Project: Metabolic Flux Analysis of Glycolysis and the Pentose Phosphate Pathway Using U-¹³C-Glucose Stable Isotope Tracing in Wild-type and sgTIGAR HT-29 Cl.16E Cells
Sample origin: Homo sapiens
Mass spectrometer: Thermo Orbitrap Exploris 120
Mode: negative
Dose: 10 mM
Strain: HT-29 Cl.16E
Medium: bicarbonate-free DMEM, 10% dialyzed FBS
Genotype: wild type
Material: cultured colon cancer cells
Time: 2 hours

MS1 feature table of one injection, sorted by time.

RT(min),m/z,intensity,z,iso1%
4.02,116.9286,4.0e5,-,-
4.02,134.0472,3.0e5,-,-
4.02,92.9280,2.1e5,-,-
4.02,146.9660,7.4e5,-,-
4.04,118.0510,5.1e5,-,-
4.05,92.0345,5.9e5,-,-
4.05,228.0280,4.5e5,1,7
4.05,203.9835,2.3e5,-,-
4.06,299.0651,1.1e6,1,16
4.06,188.0096,1.0e6,1,6
4.06,231.0025,7.0e5,1,7
4.06,105.0193,2.6e5,-,-
4.06,131.0543,1.1e6,1,3
4.06,149.0456,9.4e5,1,6
4.06,179.0561,3.8e5,-,-
4.06,272.0626,1.9e5,-,-
4.06,139.0433,1.1e6,-,-
4.06,188.0096,1.0e6,1,6
4.06,75.0088,7.2e5,-,-
4.06,182.0571,2.8e5,-,-
4.06,154.0623,2.1e5,-,-
4.07,116.9286,3.8e5,-,-
4.07,134.0472,3.1e5,-,-
4.08,167.0210,3.7e5,-,-
4.08,288.0701,3.3e5,1,11
4.09,119.9470,3.0e5,-,-
4.09,481.9772,2.0e5,-,-
4.09,146.9660,9.2e5,-,-
4.09,194.9058,2.1e5,-,-
4.10,77.0155,3.3e5,-,-
4.10,88.0404,1.8e6,-,-
4.10,167.0211,1.6e6,1,6
4.10,117.0194,5.3e5,-,-
4.11,220.0075,1.6e6,-,-
4.11,79.9573,6.4e5,-,-
4.11,300.0395,5.8e5,-,-
4.11,130.0874,5.6e5,-,-
4.11,116.9286,5.4e5,-,-
4.11,224.0209,3.8e5,-,-
4.11,160.9355,3.3e5,-,-
4.11,347.0750,3.1e5,-,-
4.11,374.0940,2.7e5,-,-
4.11,224.9589,2.6e5,-,-
4.11,293.0490,2.1e5,-,-
4.11,286.9780,1.3e6,-,-
4.11,118.0510,9.0e5,-,-
4.11,436.1131,8.0e5,-,-
4.11,74.0248,7.2e5,-,-
4.11,203.0285,4.1e5,-,-
4.11,116.0717,4.0e5,-,-
4.11,179.0561,3.8e5,-,-
4.11,210.9808,2.4e5,-,-
4.11,298.0005,1.9e5,-,-
4.11,244.1019,1.5e6,-,-
4.11,235.0370,1.3e6,-,-
4.11,265.0477,1.1e6,-,-
4.11,283.1027,7.9e5,-,-
4.11,85.0044,6.4e5,-,-
4.11,119.0171,5.8e5,-,-
4.11,85.0295,2.2e5,-,-
4.12,181.9660,8.2e5,-,-
4.12,359.0620,3.4e5,-,-
4.12,638.0545,3.0e5,-,-
4.12,549.9976,3.0e5,-,-
4.12,605.0711,1.7e6,-,-
4.12,523.0679,1.5e6,-,-
4.12,687.0739,1.4e6,-,-
4.12,141.0192,1.4e6,-,-
4.12,441.0650,1.3e6,-,-
4.12,517.0134,1.2e6,-,-
4.12,143.9915,8.8e5,-,-
4.12,402.9999,4.9e5,-,-
4.12,427.9752,3.8e5,-,-
4.13,599.0164,1.5e6,-,-
4.13,769.0773,1.4e6,-,-
4.13,681.0193,1.2e6,-,-
4.13,763.0219,1.0e6,-,-
4.13,112.0517,1.0e6,-,-
4.13,125.0068,8.5e5,-,-
4.13,377.0747,8.1e5,-,-
4.13,591.9813,8.0e5,-,-
4.13,813.0150,7.6e5,-,-
4.13,447.0350,6.9e5,-,-
4.13,402.0532,5.3e5,-,-
4.13,610.9878,1.8e6,-,-
4.13,911.0807,1.6e6,-,-
4.13,79.5605,1.5e6,-,-
4.13,869.0933,1.4e6,-,-
4.13,435.0101,1.2e6,-,-
4.13,484.0564,9.7e5,-,-
4.13,584.0720,9.4e5,-,-
4.13,851.0796,9.3e5,-,-
4.13,529.1223,6.7e5,-,-
4.14,498.0556,1.3e6,-,-
4.14,1032.0953,1.2e6,-,-
4.14,96.7569,7.9e5,-,-
4.14,77.5592,7.0e5,-,-
4.14,305.0133,1.7e6,-,-
4.14,937.0024,1.4e6,-,-
4.14,416.0529,1.3e6,-,-
